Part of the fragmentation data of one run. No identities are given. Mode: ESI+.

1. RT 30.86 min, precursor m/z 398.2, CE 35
162.9[5%] / 236.1[17%] / 289.1[6%] / 300.8[4%] / 307.0[100%] / 318.2[4%] / 323.3[6%] / 335.1[7%] / 352.0[6%] / 362.1[6%] / 380.1[36%] / 385.9[19%] / 388.4[5%] / 389.4[7%]

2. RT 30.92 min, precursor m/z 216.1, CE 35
125.9[31%] / 198.1[100%]

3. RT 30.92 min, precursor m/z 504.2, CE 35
203.1[24%] / 221.0[100%] / 309.5[20%] / 310.3[27%] / 323.3[18%] / 342.3[15%] / 383.0[80%] / 407.2[35%] / 459.2[20%] / 466.3[35%] / 485.0[43%] / 486.2[47%] / 487.3[17%] / 495.3[39%]

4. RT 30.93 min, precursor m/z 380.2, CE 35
164.8[6%] / 182.8[11%] / 233.3[6%] / 234.1[13%] / 275.1[12%] / 276.3[16%] / 320.0[5%] / 333.9[6%] / 344.3[17%] / 345.0[14%] / 362.2[100%] / 362.9[62%] / 368.2[5%] / 371.0[7%]

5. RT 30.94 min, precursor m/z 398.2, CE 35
236.1[22%] / 279.1[7%] / 294.2[12%] / 306.9[100%] / 307.9[10%] / 323.2[29%] / 323.8[16%] / 332.3[27%] / 362.2[11%] / 374.7[14%] / 380.1[58%] / 381.2[11%] / 388.8[20%] / 389.4[10%]

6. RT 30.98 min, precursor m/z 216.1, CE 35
126.0[31%] / 198.0[100%]

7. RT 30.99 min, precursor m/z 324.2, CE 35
268.1[100%]

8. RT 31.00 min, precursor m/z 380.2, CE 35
165.0[15%] / 182.7[10%] / 218.1[6%] / 234.3[7%] / 264.9[5%] / 288.1[4%] / 327.2[5%] / 335.5[5%] / 344.2[19%] / 345.1[26%] / 362.3[100%] / 363.1[26%] / 364.4[5%] / 371.0[13%]

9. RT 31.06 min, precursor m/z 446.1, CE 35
131.0[42%] / 163.0[100%] / 283.0[22%] / 284.1[52%] / 289.1[25%] / 314.3[21%] / 332.3[14%] / 365.0[39%] / 400.2[23%] / 410.2[15%] / 427.5[24%] / 428.3[29%] / 429.2[14%] / 437.2[20%]

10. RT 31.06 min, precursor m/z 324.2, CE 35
212.0[4%] / 268.2[100%]

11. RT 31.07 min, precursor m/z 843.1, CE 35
277.3[23%] / 488.0[56%] / 519.0[67%] / 534.4[39%] / 644.4[65%] / 680.3[53%] / 695.0[62%] / 695.9[35%] / 728.4[26%] / 762.2[28%] / 770.3[28%] / 797.2[23%] / 825.3[100%] / 829.4[51%]

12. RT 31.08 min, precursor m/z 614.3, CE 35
451.6[16%] / 452.3[78%] / 470.5[15%] / 485.2[68%] / 509.0[13%] / 518.4[19%] / 536.3[17%] / 542.5[14%] / 549.3[15%] / 564.8[19%] / 570.4[20%] / 578.2[65%] / 591.8[13%] / 596.5[100%]

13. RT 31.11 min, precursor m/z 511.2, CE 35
160.0[37%] / 184.0[12%] / 202.1[8%] / 205.0[37%] / 268.2[7%] / 286.3[6%] / 349.3[8%] / 367.3[20%] / 430.2[13%] / 448.4[21%] / 449.3[100%] / 466.1[10%] / 493.3[20%] / 502.4[8%]

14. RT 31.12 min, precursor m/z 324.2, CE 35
212.0[3%] / 268.2[100%]

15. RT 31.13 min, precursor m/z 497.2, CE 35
159.9[51%] / 161.0[43%] / 162.1[11%] / 172.0[13%] / 190.0[17%] / 191.0[46%] / 192.0[16%] / 420.2[14%] / 435.2[12%] / 436.3[38%] / 437.3[100%] / 438.3[20%] / 455.2[19%] / 481.3[26%]

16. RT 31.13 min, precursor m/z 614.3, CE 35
305.3[17%] / 324.5[20%] / 362.1[22%] / 405.9[22%] / 434.3[18%] / 452.1[100%] / 485.1[29%] / 553.3[24%] / 578.1[20%] / 587.3[16%] / 596.2[98%] / 602.0[52%] / 602.9[51%] / 605.0[23%]

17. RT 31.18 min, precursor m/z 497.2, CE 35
159.9[59%] / 172.1[10%] / 190.0[23%] / 191.1[40%] / 202.0[11%] / 214.1[13%] / 238.1[12%] / 256.1[10%] / 353.3[9%] / 418.2[16%] / 435.3[100%] / 436.3[19%] / 454.3[11%] / 479.4[10%]

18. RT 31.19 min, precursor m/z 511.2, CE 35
160.0[25%] / 184.0[15%] / 202.1[16%] / 205.0[31%] / 226.1[13%] / 268.1[6%] / 286.2[6%] / 322.2[5%] / 367.2[11%] / 404.2[5%] / 430.3[10%] / 448.4[14%] / 449.3[100%] / 493.3[18%]

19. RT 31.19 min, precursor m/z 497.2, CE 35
148.0[10%] / 159.9[53%] / 161.0[25%] / 172.1[11%] / 190.1[20%] / 191.0[43%] / 192.1[18%] / 214.0[11%] / 354.3[10%] / 419.2[15%] / 435.3[42%] / 436.2[100%] / 437.2[21%] / 480.4[14%]

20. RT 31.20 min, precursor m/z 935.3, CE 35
303.1[45%] / 443.1[12%] / 525.4[17%] / 627.2[18%] / 656.5[6%] / 698.7[6%] / 739.1[12%] / 755.2[19%] / 757.7[9%] / 773.4[100%] / 836.7[22%] / 877.6[12%] / 908.0[30%] / 917.5[17%]

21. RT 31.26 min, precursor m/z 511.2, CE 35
159.9[33%] / 184.0[9%] / 202.1[13%] / 205.1[33%] / 226.1[9%] / 268.2[6%] / 286.1[10%] / 367.2[15%] / 430.2[7%] / 448.5[18%] / 449.3[100%] / 451.3[5%] / 466.2[9%] / 493.4[9%]

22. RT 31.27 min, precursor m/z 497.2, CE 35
159.9[72%] / 172.0[12%] / 190.0[18%] / 191.1[45%] / 214.1[15%] / 226.1[11%] / 238.1[14%] / 256.1[18%] / 353.3[13%] / 418.3[17%] / 435.3[100%] / 436.3[21%] / 454.3[11%] / 479.2[15%]

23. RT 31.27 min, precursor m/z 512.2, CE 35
160.1[4%] / 205.1[5%] / 332.4[9%] / 350.3[100%] / 449.3[11%] / 450.2[12%] / 494.2[7%]

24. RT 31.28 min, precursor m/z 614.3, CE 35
371.1[18%] / 451.4[29%] / 452.3[100%] / 458.9[22%] / 510.4[16%] / 522.6[30%] / 543.3[17%] / 556.4[52%] / 557.5[38%] / 565.7[28%] / 571.6[15%] / 575.2[22%] / 596.1[49%] / 605.3[18%]

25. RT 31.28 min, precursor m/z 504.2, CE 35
203.1[51%] / 221.1[94%] / 309.4[9%] / 324.2[17%] / 342.1[50%] / 383.0[100%] / 407.4[64%] / 460.3[9%] / 486.2[21%] / 489.0[8%] / 492.3[8%] / 495.1[11%] / 495.9[7%] / 496.6[8%]

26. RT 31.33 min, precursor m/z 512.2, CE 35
160.0[9%] / 202.1[3%] / 205.1[9%] / 332.4[9%] / 350.3[100%] / 367.1[3%] / 449.2[28%] / 450.3[14%] / 493.3[3%] / 494.3[7%]

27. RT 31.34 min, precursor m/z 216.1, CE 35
125.9[31%] / 198.0[100%]

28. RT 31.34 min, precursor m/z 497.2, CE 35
148.0[12%] / 160.0[71%] / 172.0[12%] / 190.0[26%] / 191.0[67%] / 214.1[15%] / 238.1[12%] / 256.1[20%] / 353.3[22%] / 418.3[21%] / 435.2[100%] / 436.2[20%] / 454.3[23%] / 479.4[25%]

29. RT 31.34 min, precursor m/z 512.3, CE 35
332.3[9%] / 350.3[100%] / 450.3[13%] / 494.3[6%]

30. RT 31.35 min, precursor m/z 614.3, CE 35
388.3[18%] / 452.3[24%] / 522.6[42%] / 526.1[18%] / 527.5[22%] / 541.3[16%] / 543.5[23%] / 556.5[100%] / 557.6[58%] / 570.5[60%] / 596.4[93%] / 597.3[23%] / 599.3[19%] / 605.3[26%]

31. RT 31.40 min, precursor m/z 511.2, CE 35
332.3[8%] / 350.3[100%] / 449.3[8%] / 450.3[8%] / 494.4[6%]

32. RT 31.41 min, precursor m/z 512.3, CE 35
332.3[9%] / 350.3[100%] / 449.2[7%] / 450.3[9%] / 494.4[7%]

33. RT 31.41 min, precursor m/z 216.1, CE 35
125.9[28%] / 198.1[100%]

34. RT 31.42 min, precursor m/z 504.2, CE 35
165.1[7%] / 203.1[61%] / 221.1[100%] / 303.2[18%] / 309.2[19%] / 316.3[10%] / 320.3[10%] / 342.1[43%] / 383.0[94%] / 407.3[17%] / 470.3[7%] / 486.3[18%] / 487.4[11%] / 495.2[6%]

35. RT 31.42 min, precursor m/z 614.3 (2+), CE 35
260.2[25%] / 522.3[23%] / 543.2[27%] / 556.5[100%] / 570.5[42%] / 596.1[41%] / 672.2[41%] / 685.4[21%] / 800.3[32%] / 801.2[19%] / 840.5[21%] / 968.5[53%] / 1081.7[70%] / 1082.6[31%]

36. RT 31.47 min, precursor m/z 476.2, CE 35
160.9[19%] / 193.0[100%] / 313.5[8%] / 314.1[79%] / 345.3[10%] / 395.3[7%] / 401.0[6%] / 415.2[6%] / 431.3[8%] / 432.2[6%] / 441.1[27%] / 454.2[7%] / 458.2[37%] / 459.2[39%]

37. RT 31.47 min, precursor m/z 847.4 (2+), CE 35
737.1[20%] / 746.1[39%] / 759.1[10%] / 763.8[13%] / 764.5[11%] / 772.7[71%] / 773.6[13%] / 781.6[100%] / 830.1[22%] / 1128.7[13%] / 1294.6[25%] / 1295.7[16%] / 1343.7[23%] / 1344.7[10%]

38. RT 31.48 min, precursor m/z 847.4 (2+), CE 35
716.0[19%] / 728.1[15%] / 731.7[16%] / 736.9[19%] / 737.6[15%] / 745.9[30%] / 763.6[25%] / 772.7[66%] / 781.5[100%] / 829.9[20%] / 830.6[13%] / 1128.6[21%] / 1294.7[43%] / 1343.6[27%]

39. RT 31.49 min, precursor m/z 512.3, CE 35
332.3[8%] / 350.3[100%] / 450.1[5%] / 494.3[8%]

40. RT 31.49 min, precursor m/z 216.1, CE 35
125.9[32%] / 198.1[100%]

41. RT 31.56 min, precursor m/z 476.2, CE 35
160.9[21%] / 193.0[92%] / 246.2[4%] / 284.0[7%] / 314.0[100%] / 458.3[10%] / 459.2[10%]

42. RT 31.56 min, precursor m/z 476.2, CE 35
161.0[20%] / 162.0[18%] / 193.0[84%] / 194.1[98%] / 313.9[44%] / 315.0[100%] / 415.2[7%] / 430.3[5%] / 432.2[9%] / 441.3[5%] / 458.1[12%] / 459.3[33%] / 466.8[5%] / 467.9[5%]

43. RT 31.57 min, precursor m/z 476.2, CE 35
161.0[35%] / 193.1[95%] / 194.1[23%] / 194.9[23%] / 314.0[19%] / 315.3[35%] / 316.1[100%] / 349.2[9%] / 388.2[10%] / 405.4[9%] / 438.0[9%] / 459.4[11%] / 460.3[35%] / 466.7[12%]

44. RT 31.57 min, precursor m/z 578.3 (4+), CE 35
531.2[8%] / 538.0[10%] / 552.9[18%] / 555.4[16%] / 559.9[33%] / 679.3[23%] / 698.6[17%] / 704.1[29%] / 704.7[86%] / 708.2[15%] / 708.9[11%] / 717.1[100%] / 717.9[10%] / 746.1[26%]

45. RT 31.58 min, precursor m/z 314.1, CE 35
161.0[5%] / 193.0[100%]

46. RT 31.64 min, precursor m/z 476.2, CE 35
161.1[18%] / 193.0[100%] / 227.3[3%] / 314.0[99%] / 458.2[14%] / 459.0[5%]

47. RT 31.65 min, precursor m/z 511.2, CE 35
160.0[27%] / 184.1[15%] / 202.1[10%] / 205.1[30%] / 226.1[8%] / 268.1[7%] / 350.3[14%] / 367.3[20%] / 430.2[7%] / 448.2[10%] / 449.3[100%] / 451.3[8%] / 466.3[12%] / 493.3[12%]

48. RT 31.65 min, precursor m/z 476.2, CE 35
161.0[14%] / 161.9[15%] / 193.0[84%] / 194.1[83%] / 284.1[6%] / 314.2[42%] / 315.0[100%] / 343.3[5%] / 379.0[4%] / 415.4[7%] / 457.6[5%] / 458.4[11%] / 459.2[10%] / 467.6[5%]

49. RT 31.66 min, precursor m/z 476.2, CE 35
161.0[19%] / 193.0[99%] / 194.2[17%] / 195.1[25%] / 313.9[15%] / 314.7[16%] / 315.9[100%] / 347.1[10%] / 349.2[11%] / 440.5[7%] / 458.1[7%] / 460.2[29%] / 466.9[8%] / 468.8[11%]

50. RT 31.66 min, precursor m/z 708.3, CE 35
308.1[16%] / 690.2[100%]

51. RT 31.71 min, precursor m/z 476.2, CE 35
161.1[19%] / 162.1[17%] / 193.0[85%] / 194.0[57%] / 284.1[6%] / 313.9[57%] / 315.0[100%] / 422.9[6%] / 436.5[6%] / 440.5[6%] / 458.2[7%] / 459.2[9%] / 465.1[6%] / 467.8[5%]

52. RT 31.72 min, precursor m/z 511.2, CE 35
159.9[27%] / 184.1[10%] / 202.0[12%] / 205.1[30%] / 226.1[10%] / 268.1[6%] / 286.1[7%] / 350.2[26%] / 367.2[18%] / 430.3[10%] / 448.4[12%] / 449.3[100%] / 466.2[8%] / 493.2[21%]

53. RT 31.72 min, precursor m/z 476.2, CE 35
161.0[30%] / 193.0[97%] / 194.0[34%] / 195.0[45%] / 286.0[9%] / 314.0[30%] / 315.2[59%] / 316.1[100%] / 349.1[16%] / 412.6[8%] / 431.1[10%] / 460.2[16%] / 461.2[8%] / 465.1[8%]

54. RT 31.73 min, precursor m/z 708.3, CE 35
308.1[14%] / 591.1[4%] / 689.5[7%] / 690.3[100%]

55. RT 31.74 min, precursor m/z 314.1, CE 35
161.0[5%] / 193.0[100%]

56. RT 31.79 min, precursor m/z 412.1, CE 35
135.9[100%] / 175.0[33%] / 259.1[3%] / 277.0[11%] / 394.1[5%]

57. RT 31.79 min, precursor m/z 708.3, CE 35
308.2[16%] / 690.2[100%]

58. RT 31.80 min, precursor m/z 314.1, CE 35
161.0[6%] / 193.0[100%]

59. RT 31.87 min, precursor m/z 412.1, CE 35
135.9[100%] / 175.0[33%] / 259.1[4%] / 277.1[10%] / 292.2[3%]

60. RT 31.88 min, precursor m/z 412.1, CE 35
135.9[100%] / 136.9[45%] / 175.0[33%] / 175.9[17%] / 259.1[4%] / 277.0[8%] / 278.0[8%] / 394.2[4%] / 395.2[6%]

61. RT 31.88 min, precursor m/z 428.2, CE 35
120.9[16%] / 145.0[4%] / 152.0[100%] / 259.1[7%] / 314.2[74%] / 392.3[13%] / 409.2[3%] / 410.2[21%] / 418.9[5%]

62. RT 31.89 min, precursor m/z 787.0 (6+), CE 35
616.4[22%] / 713.7[13%] / 805.7[18%] / 823.4[26%] / 841.2[43%] / 873.6[100%] / 891.3[63%] / 923.5[16%] / 941.3[11%] / 996.7[22%] / 1001.3[13%] / 1021.5[36%] / 1026.1[17%] / 1302.3[13%]

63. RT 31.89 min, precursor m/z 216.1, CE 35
126.0[30%] / 198.0[100%]

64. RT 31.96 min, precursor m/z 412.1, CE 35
135.9[100%] / 174.9[38%] / 259.1[4%] / 277.1[10%] / 394.3[4%]

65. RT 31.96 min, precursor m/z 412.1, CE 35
135.9[100%] / 136.9[34%] / 175.0[33%] / 176.0[11%] / 277.0[6%] / 278.0[6%] / 395.2[4%]

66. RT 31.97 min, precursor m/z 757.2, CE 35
619.2[44%] / 637.2[15%] / 643.3[4%] / 661.3[6%] / 673.2[13%] / 685.3[8%] / 691.3[13%] / 703.3[10%] / 721.3[37%] / 739.2[100%]

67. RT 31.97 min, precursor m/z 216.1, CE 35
125.9[33%] / 198.0[100%]

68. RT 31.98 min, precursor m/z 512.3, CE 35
332.3[10%] / 350.3[100%] / 351.2[3%] / 494.3[7%]

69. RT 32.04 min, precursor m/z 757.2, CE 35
619.2[45%] / 637.2[12%] / 643.3[4%] / 661.3[4%] / 673.2[15%] / 685.2[7%] / 691.3[13%] / 703.1[8%] / 721.2[39%] / 739.2[100%]

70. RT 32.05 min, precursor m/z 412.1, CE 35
135.9[100%] / 137.0[36%] / 175.0[33%] / 176.0[11%] / 277.0[9%] / 278.1[6%] / 395.2[4%]

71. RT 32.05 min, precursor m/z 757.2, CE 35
619.2[38%] / 620.2[12%] / 637.2[14%] / 661.2[4%] / 673.2[10%] / 674.3[4%] / 685.3[5%] / 691.2[9%] / 692.2[3%] / 703.2[7%] / 721.2[37%] / 722.3[12%] / 739.2[100%] / 740.2[31%]

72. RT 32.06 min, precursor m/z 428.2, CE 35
121.0[14%] / 152.0[100%] / 248.2[4%] / 259.2[4%] / 314.1[70%] / 392.3[10%] / 409.4[7%] / 410.2[16%]

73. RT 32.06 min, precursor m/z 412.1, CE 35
135.9[100%] / 136.9[45%] / 138.0[7%] / 175.0[26%] / 176.0[17%] / 177.0[9%] / 278.1[5%] / 279.0[7%] / 324.0[3%] / 395.2[3%] / 396.3[6%]

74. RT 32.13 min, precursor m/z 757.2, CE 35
619.2[42%] / 637.1[13%] / 643.3[4%] / 661.3[5%] / 673.2[14%] / 685.3[7%] / 691.2[13%] / 703.2[9%] / 721.2[38%] / 739.2[100%]

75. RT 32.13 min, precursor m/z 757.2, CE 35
619.2[37%] / 620.3[12%] / 637.2[11%] / 661.1[4%] / 673.2[10%] / 674.3[4%] / 685.2[4%] / 691.1[10%] / 692.3[4%] / 703.2[7%] / 721.2[32%] / 722.2[12%] / 739.2[100%] / 740.2[33%]

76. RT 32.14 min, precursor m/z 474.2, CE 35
327.2[100%] / 345.1[24%] / 456.1[17%]

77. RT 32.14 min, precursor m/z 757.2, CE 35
619.2[6%] / 620.2[31%] / 621.3[8%] / 638.2[11%] / 662.2[4%] / 674.2[9%] / 675.3[3%] / 686.2[4%] / 692.2[9%] / 704.3[5%] / 722.2[30%] / 723.2[10%] / 740.2[100%] / 741.2[29%]

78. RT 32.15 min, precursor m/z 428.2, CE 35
121.0[15%] / 136.0[3%] / 145.0[3%] / 152.1[100%] / 259.1[5%] / 314.3[69%] / 392.1[17%] / 409.3[5%] / 410.3[25%]

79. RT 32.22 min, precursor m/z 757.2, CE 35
619.2[37%] / 620.2[14%] / 637.2[12%] / 638.3[4%] / 661.1[4%] / 673.2[9%] / 674.3[4%] / 691.2[11%] / 703.2[6%] / 704.3[4%] / 721.2[31%] / 722.2[14%] / 739.2[100%] / 740.2[38%]

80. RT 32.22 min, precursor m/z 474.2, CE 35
327.1[100%] / 345.1[23%] / 456.2[17%]

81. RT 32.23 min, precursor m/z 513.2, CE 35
177.0[38%] / 248.2[28%] / 265.1[100%] / 332.3[5%] / 333.2[3%] / 350.3[53%] / 351.3[17%] / 427.2[9%] / 469.3[27%] / 494.4[4%] / 495.4[7%] / 496.3[16%]

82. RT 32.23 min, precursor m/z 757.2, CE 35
619.4[11%] / 620.2[32%] / 621.3[12%] / 638.2[13%] / 674.2[9%] / 675.2[5%] / 686.2[4%] / 692.0[10%] / 693.3[4%] / 704.2[8%] / 722.1[34%] / 723.2[18%] / 740.2[100%] / 741.2[38%]

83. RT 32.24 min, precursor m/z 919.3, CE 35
303.0[52%] / 413.3[36%] / 449.2[60%] / 471.3[38%] / 573.0[40%] / 589.0[70%] / 595.1[100%] / 611.1[74%] / 637.0[50%] / 708.4[38%] / 752.1[37%] / 756.4[89%] / 841.4[50%] / 901.3[62%]

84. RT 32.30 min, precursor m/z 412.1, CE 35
135.9[100%] / 175.0[31%] / 259.1[4%] / 277.0[10%] / 292.2[3%] / 394.1[6%]

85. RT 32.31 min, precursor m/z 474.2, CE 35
327.1[100%] / 345.2[25%] / 456.2[17%]

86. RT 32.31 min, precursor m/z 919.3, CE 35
320.3[28%] / 369.2[61%] / 449.4[57%] / 465.4[51%] / 606.5[71%] / 721.2[42%] / 739.1[95%] / 756.3[100%] / 757.2[99%] / 854.1[93%] / 868.4[33%] / 874.3[57%] / 900.2[49%] / 901.4[63%]

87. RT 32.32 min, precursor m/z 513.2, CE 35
177.0[25%] / 248.1[21%] / 265.1[75%] / 332.3[15%] / 333.4[4%] / 350.3[100%] / 351.3[26%] / 427.3[6%] / 469.2[15%] / 494.4[9%] / 495.5[9%] / 496.3[11%]

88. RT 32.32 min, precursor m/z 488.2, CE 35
163.0[18%] / 164.0[20%] / 214.9[19%] / 308.2[65%] / 323.3[13%] / 325.3[22%] / 326.1[100%] / 341.2[47%] / 342.4[14%] / 373.4[12%] / 377.7[18%] / 398.1[15%] / 461.3[17%] / 470.2[64%]

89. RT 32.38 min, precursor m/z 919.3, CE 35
303.2[89%] / 342.6[56%] / 465.1[38%] / 557.6[32%] / 637.4[33%] / 721.2[35%] / 739.4[45%] / 756.2[100%] / 757.2[76%] / 773.1[33%] / 803.9[40%] / 812.2[42%] / 884.2[63%] / 900.5[76%]

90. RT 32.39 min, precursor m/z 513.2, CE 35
177.0[21%] / 248.1[13%] / 265.2[62%] / 332.3[14%] / 333.3[3%] / 350.3[100%] / 351.4[29%] / 427.3[4%] / 469.2[11%] / 494.4[9%] / 495.5[7%] / 496.3[7%]

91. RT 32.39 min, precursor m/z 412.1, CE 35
135.9[100%] / 174.9[35%] / 259.0[3%] / 277.1[9%] / 292.2[4%] / 368.2[4%] / 394.3[5%]

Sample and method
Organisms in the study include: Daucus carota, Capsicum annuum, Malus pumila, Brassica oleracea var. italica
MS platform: LTQ-FT (Thermo Fisher Scientific)
Sample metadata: isolate: KDRI2022_SE62_KP011; organism: Citrus sinensis; tissue: peeled fruit
Study: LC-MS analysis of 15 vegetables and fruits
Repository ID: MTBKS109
